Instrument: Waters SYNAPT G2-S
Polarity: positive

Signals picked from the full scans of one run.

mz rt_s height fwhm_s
133.927 321 4.2e2 1
102.013 321 3.0e2 2
230.887 322 2.4e2 2
125.985 322 3.4e2 2
104.008 322 2.8e2 3
165.976 323 3.2e2 2
274.936 323 2.3e2 2
88.021 324 4.0e2 2
151.110 324 4.2e2 1
214.916 325 4.4e2 1
271.945 325 2.9e2 6
105.033 325 2.1e2 1
115.957 326 3.0e2 2
125.985 327 4.2e2 7
98.961 327 3.2e2 4
151.111 327 3.2e2 1
191.103 327 2.9e2 7
72.937 327 2.6e2 3
167.994 327 2.6e2 1
105.069 328 3.1e2 1
103.955 328 2.4e2 3
279.088 329 3.6e2 6
182.959 329 2.3e2 3
104.007 331 3.3e2 3
151.110 331 2.7e2 6
411.016 331 3.0e2 6
125.985 332 3.7e2 1
133.929 332 2.9e2 1
194.115 333 2.4e2 1
411.021 334 3.3e2 1
125.985 334 3.4e2 2
133.926 334 3.2e2 2
104.008 334 2.6e2 1
279.918 335 4.0e2 1
230.886 335 2.9e2 5
279.089 335 4.1e2 1
139.987 335 3.2e2 1
198.956 336 2.6e2 6
272.936 336 3.4e2 4
98.961 336 3.3e2 4
136.020 338 2.3e2 4
104.009 338 2.2e2 1
229.912 338 3.3e2 4
115.956 338 3.3e2 1
279.920 338 2.8e2 3
397.900 338 4.4e2 3
166.982 339 4.7e2 3
167.972 339 2.2e2 2
185.982 339 4.1e2 3
166.984 340 4.3e2 2
125.985 341 4.1e2 1
133.926 341 3.2e2 4
334.956 341 4.0e2 1
166.977 341 2.5e2 2
116.977 342 2.4e2 3
214.915 344 3.2e2 5
141.959 344 4.5e2 2
230.888 344 2.4e2 1
185.983 345 3.6e2 2
126.971 345 2.4e2 1
139.987 346 3.2e2 1
179.061 346 2.3e2 1
332.958 346 3.9e2 1
411.017 346 2.7e2 1
137.986 347 3.5e2 1
171.147 347 3.2e2 2
115.957 348 2.6e2 2
133.926 348 3.2e2 2
230.885 348 3.1e2 1
185.982 348 2.6e2 2
72.937 348 2.2e2 1
126.970 349 3.1e2 2
135.926 349 2.3e2 1
179.062 349 3.0e2 3
230.887 349 2.2e2 2
411.014 349 2.6e2 1
137.987 350 4.5e2 2
103.955 351 2.4e2 1
219.172 351 3.4e2 1
230.889 351 2.4e2 2
204.887 352 2.3e2 1
171.147 353 4.3e2 2
102.012 353 2.5e2 1
136.061 353 2.4e2 1
230.886 354 2.8e2 2
137.986 354 4.3e2 8
411.016 354 2.3e2 2
171.148 355 3.6e2 3
125.985 357 4.0e2 2
115.956 357 3.4e2 3
104.008 358 4.4e2 1
182.960 358 2.4e2 1
214.914 358 2.2e2 1
125.986 358 3.5e2 2
136.061 359 2.2e2 1
133.926 359 3.4e2 2
230.887 359 2.4e2 1
184.008 359 2.4e2 1
139.986 360 3.2e2 3
125.985 360 4.0e2 8
72.937 362 2.4e2 1
183.988 363 3.8e2 1
133.928 363 2.6e2 2
186.001 363 2.8e2 3
167.993 364 3.4e2 1
72.937 364 2.1e2 2
138.965 364 3.2e2 2
137.987 364 4.6e2 3
108.002 365 3.7e2 2
133.929 365 2.7e2 4
426.920 365 3.2e2 1
133.925 365 2.9e2 3
332.960 366 2.5e2 3
214.915 366 3.3e2 2
143.059 366 3.1e2 1
230.888 366 2.9e2 7
104.007 366 2.9e2 3
98.961 367 3.4e2 2
230.886 370 2.1e2 4
133.926 371 3.1e2 5
194.115 371 2.2e2 1
171.148 372 3.8e2 2
411.015 372 3.3e2 1
126.970 372 2.4e2 1
279.088 373 3.4e2 3
133.929 373 2.8e2 4
115.957 374 3.3e2 1
98.961 375 4.5e2 1
165.976 375 2.3e2 2
182.959 376 2.4e2 1
115.956 376 3.2e2 1
214.914 376 3.0e2 1
411.015 376 3.2e2 3
230.887 376 2.6e2 2
212.017 378 4.2e2 4
139.987 378 3.8e2 3
235.166 378 2.5e2 1
279.089 379 4.5e2 1
133.927 379 3.3e2 3
104.008 380 3.5e2 4
173.079 380 2.3e2 2
171.146 381 3.5e2 1
141.982 381 2.2e2 1
194.116 382 2.4e2 6
230.888 383 3.1e2 3
214.915 383 3.5e2 3
411.016 383 3.0e2 3
72.937 383 2.5e2 3
172.977 384 2.1e2 5
125.985 385 4.2e2 2
98.961 387 3.5e2 3
230.886 387 2.3e2 2
217.104 388 2.3e2 1
230.888 388 2.1e2 2
152.016 389 3.2e2 2
133.926 389 3.0e2 2
139.987 389 2.9e2 2
346.085 390 4.3e2 1
230.885 391 2.3e2 2
411.015 391 2.7e2 2
214.914 392 2.2e2 1
125.985 392 4.0e2 6
115.956 393 2.8e2 1
133.929 393 2.3e2 1
133.926 394 3.6e2 2
182.960 394 2.7e2 2
411.020 394 4.0e2 1
126.970 394 2.5e2 3
279.089 395 4.3e2 3
104.008 396 3.1e2 4
411.017 397 2.6e2 1
346.086 398 2.8e2 3
125.985 399 4.0e2 6
173.078 399 2.3e2 1
279.091 399 4.0e2 3
115.957 400 3.7e2 1
98.960 400 3.4e2 3
214.915 400 2.7e2 3
219.172 401 2.5e2 1
230.887 401 2.4e2 2
171.147 402 4.5e2 3
411.014 402 3.3e2 4
139.987 403 3.4e2 1
133.927 404 3.4e2 3
72.937 404 2.1e2 1
230.887 404 2.9e2 3
209.114 406 2.9e2 1
214.915 407 3.1e2 1
279.090 407 4.2e2 1
133.926 407 3.4e2 1
98.961 410 3.7e2 4
261.105 410 2.3e2 3
115.957 410 2.9e2 4
133.928 410 2.7e2 4
236.166 410 2.2e2 1
126.970 411 2.5e2 5
100.956 411 2.5e2 3
279.089 412 3.9e2 1
171.147 412 2.6e2 1
104.007 414 3.0e2 1
279.092 414 4.5e2 1
182.960 414 2.7e2 3
214.913 414 3.6e2 1
98.961 415 4.2e2 1
102.012 415 2.3e2 1
177.125 415 2.6e2 2
204.069 416 2.1e2 5
411.014 416 3.7e2 4
133.927 417 3.4e2 1
177.126 417 2.2e2 2
159.115 417 2.7e2 3
117.954 417 2.3e2 2
159.117 418 2.5e2 1
411.016 418 2.5e2 2
230.887 418 2.3e2 5
119.084 418 2.9e2 1
194.114 418 2.1e2 2
170.095 420 2.2e2 1
126.970 420 3.3e2 1
141.958 420 2.8e2 4
104.007 420 3.4e2 2
214.914 420 2.2e2 1
214.916 421 3.2e2 3
230.889 423 2.5e2 2
139.987 423 3.6e2 4
98.961 423 4.0e2 6
171.150 423 2.8e2 4
133.929 423 2.3e2 2
171.147 425 3.6e2 2
98.960 425 3.0e2 5
133.926 426 3.1e2 3
104.008 427 4.5e2 1
214.915 427 3.8e2 3
217.104 427 2.7e2 1
279.091 429 4.2e2 1
411.015 429 2.7e2 2
411.011 429 2.9e2 1
194.117 429 2.3e2 2
125.985 430 3.9e2 3
133.928 431 3.8e2 2
98.961 431 3.0e2 1
115.957 431 3.5e2 3
98.961 434 3.8e2 3
194.115 436 3.1e2 2
125.986 436 3.2e2 3
115.958 436 3.3e2 3
104.008 437 2.9e2 3
141.957 438 3.4e2 4
345.083 438 4.2e2 2
139.985 438 3.2e2 1
171.149 439 2.4e2 3
228.052 440 3.1e2 2
115.957 441 4.4e2 1
171.147 441 3.1e2 2
131.930 441 4.1e2 1
133.927 441 3.3e2 2
214.915 441 3.2e2 3
100.956 442 2.2e2 1
135.925 442 2.2e2 2
125.986 443 3.3e2 1
279.091 443 4.7e2 1
345.081 443 2.7e2 1
104.008 444 2.7e2 2
214.913 444 3.4e2 1
72.044 444 2.2e2 3
115.957 445 2.9e2 1
230.887 445 3.3e2 1
279.087 445 3.2e2 2
345.080 445 2.5e2 1
126.970 446 2.8e2 2
98.961 446 2.6e2 1
411.018 446 2.9e2 1
345.082 447 4.1e2 1
182.960 447 2.2e2 1
105.032 447 2.7e2 2
125.985 449 4.3e2 4
411.012 450 3.2e2 3
133.927 450 3.3e2 1
214.914 450 3.2e2 1
345.085 451 2.6e2 4
139.987 451 2.6e2 5
131.929 452 4.5e2 6
125.985 452 4.0e2 1
104.008 452 2.7e2 6
133.929 453 3.4e2 1
345.084 453 3.2e2 2
230.887 453 3.4e2 2
171.147 453 2.4e2 3
126.971 454 2.8e2 2
142.965 455 2.2e2 2
141.981 456 2.2e2 1
98.961 456 3.5e2 4
139.986 457 3.6e2 3
345.081 457 2.6e2 1
411.015 458 2.9e2 2
115.956 458 3.1e2 1
821.025 459 2.2e2 1
341.089 460 2.5e2 1
103.955 460 2.2e2 5
139.987 460 3.7e2 3
104.007 462 2.2e2 5
411.015 463 3.1e2 4
132.002 463 2.7e2 3
230.887 463 2.6e2 4
214.916 463 2.8e2 2
314.067 463 2.5e2 3
133.926 463 3.0e2 4
144.981 463 2.6e2 1
306.237 465 2.5e2 3
235.166 465 2.8e2 1
74.930 468 2.3e2 1
411.515 469 2.6e2 2
214.916 470 2.9e2 2
141.957 470 4.2e2 3
235.167 471 2.4e2 2
159.116 472 3.7e2 1
211.114 472 2.6e2 2
125.985 473 4.0e2 2
411.015 473 3.4e2 4
100.957 478 2.8e2 1
126.970 478 2.6e2 1
279.090 479 4.6e2 5
313.065 479 4.4e2 3
98.961 479 3.5e2 1
125.987 480 3.6e2 3
224.018 481 2.7e2 2
133.928 481 3.4e2 5
126.971 481 2.3e2 3
115.956 481 3.6e2 1
136.060 481 2.9e2 1
214.915 481 2.2e2 2
98.960 482 3.8e2 1
133.925 482 2.8e2 4
255.005 483 4.3e2 2
179.063 484 2.3e2 2
104.008 484 3.1e2 2
156.076 484 2.4e2 1
279.088 484 3.2e2 3
161.131 485 2.8e2 4
115.956 485 3.5e2 3
248.018 489 4.0e2 3
214.915 489 3.8e2 3
411.015 489 3.4e2 2
235.165 489 2.3e2 4
100.956 489 2.7e2 3
139.986 489 3.9e2 3
141.957 490 4.3e2 5
104.008 490 3.7e2 1
126.971 491 2.4e2 1
171.147 491 4.0e2 1
139.986 493 3.6e2 4
279.086 494 3.3e2 2
100.956 494 2.4e2 3
141.959 495 3.8e2 3
133.925 495 2.9e2 1
137.965 497 2.4e2 2
603.315 497 2.1e2 1
133.929 498 3.6e2 2
126.971 498 2.2e2 2
194.116 498 2.5e2 2
214.915 500 2.5e2 3
279.093 500 2.7e2 3
133.928 500 2.8e2 4
411.016 503 4.3e2 1
100.956 503 2.6e2 5
104.008 503 3.6e2 1
125.985 504 4.5e2 4
279.090 504 3.8e2 2
235.167 504 2.3e2 6
603.314 505 2.9e2 1
230.889 505 2.5e2 2
411.519 506 2.2e2 2
194.115 508 2.3e2 1
104.008 508 3.5e2 1
279.088 509 4.5e2 2
141.957 510 4.2e2 2
126.970 510 2.7e2 1
241.123 510 2.1e2 1
411.014 512 3.7e2 5
104.008 513 3.5e2 1
133.927 515 3.5e2 4
136.061 516 2.1e2 3
98.961 516 3.7e2 4
133.929 518 3.0e2 3
171.147 518 3.4e2 2
235.166 518 2.5e2 1
279.088 520 4.2e2 2
214.914 520 2.5e2 4
279.091 521 3.1e2 3
241.121 522 2.6e2 2
133.928 522 2.6e2 1
241.125 523 2.4e2 1
126.970 523 2.4e2 1
214.917 524 2.5e2 1
437.471 524 2.5e2 2
230.888 524 2.1e2 2
171.147 524 3.8e2 2
603.314 525 2.5e2 3
132.002 525 2.3e2 1
126.971 525 3.6e2 2
